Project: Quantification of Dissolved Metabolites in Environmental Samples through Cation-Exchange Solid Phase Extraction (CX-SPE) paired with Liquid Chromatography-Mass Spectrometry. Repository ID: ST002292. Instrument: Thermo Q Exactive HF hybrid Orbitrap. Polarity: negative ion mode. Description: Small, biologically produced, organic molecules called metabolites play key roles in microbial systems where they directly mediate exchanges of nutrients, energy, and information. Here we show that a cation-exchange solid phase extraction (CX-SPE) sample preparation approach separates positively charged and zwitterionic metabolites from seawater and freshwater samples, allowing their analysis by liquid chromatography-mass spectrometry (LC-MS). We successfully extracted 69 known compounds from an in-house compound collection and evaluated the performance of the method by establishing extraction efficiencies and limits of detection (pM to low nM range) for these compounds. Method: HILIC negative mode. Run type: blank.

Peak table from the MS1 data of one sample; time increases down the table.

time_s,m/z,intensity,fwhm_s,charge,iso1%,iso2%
1285,155.959,1.2e5,245,-,-,-
1285,117.020,1.2e5,14,-,-,-
1285,149.035,1.1e5,24,-,-,-
1285,207.088,1.0e5,12,-,-,-
1285,116.034,6.8e4,21,-,-,-
1285,178.975,6.5e4,117,-,-,-
1285,66.017,5.8e4,22,-,-,-
1285,108.032,5.7e4,23,-,-,-
1285,108.027,4.9e4,10,-,-,-
1285,195.052,4.9e4,34,-,-,-
1285,75.993,4.8e4,35,-,-,-
1285,61.005,4.7e4,31,-,-,-
1285,64.006,4.6e4,19,-,-,-
1285,96.032,4.2e4,30,-,-,-
1285,115.003,4.1e4,13,-,-,-
1285,78.997,3.7e4,32,-,-,-
1286,61.116,1.5e5,12,-,-,-
1286,274.919,6.3e4,32,-,-,-
1286,211.276,4.8e4,12,-,-,-
1286,188.939,4.1e4,11,-,-,-
1286,223.084,3.9e4,7,-,-,-
1287,113.023,3.9e4,13,-,-,-
1289,188.046,3.9e4,15,-,-,-
1289,159.011,3.8e4,27,-,-,-
1290,61.996,2.6e5,5,-,-,-
1290,137.940,2.2e5,20,-,-,-
1290,111.937,5.9e4,15,-,-,-
1290,139.937,4.5e4,17,-,-,-
1290,61.036,4.5e4,11,-,-,-
1291,93.020,5.5e4,18,-,-,-
1291,154.025,4.8e4,12,-,-,-
1291,126.019,4.7e4,24,-,-,-
1291,128.046,4.3e4,4,-,-,-
1291,121.003,4.2e4,29,-,-,-
1291,102.019,3.5e4,11,-,-,-
1292,72.992,2.0e5,4,-,-,-
1292,85.003,1.4e5,4,-,-,-
1292,112.003,7.6e4,26,-,-,-
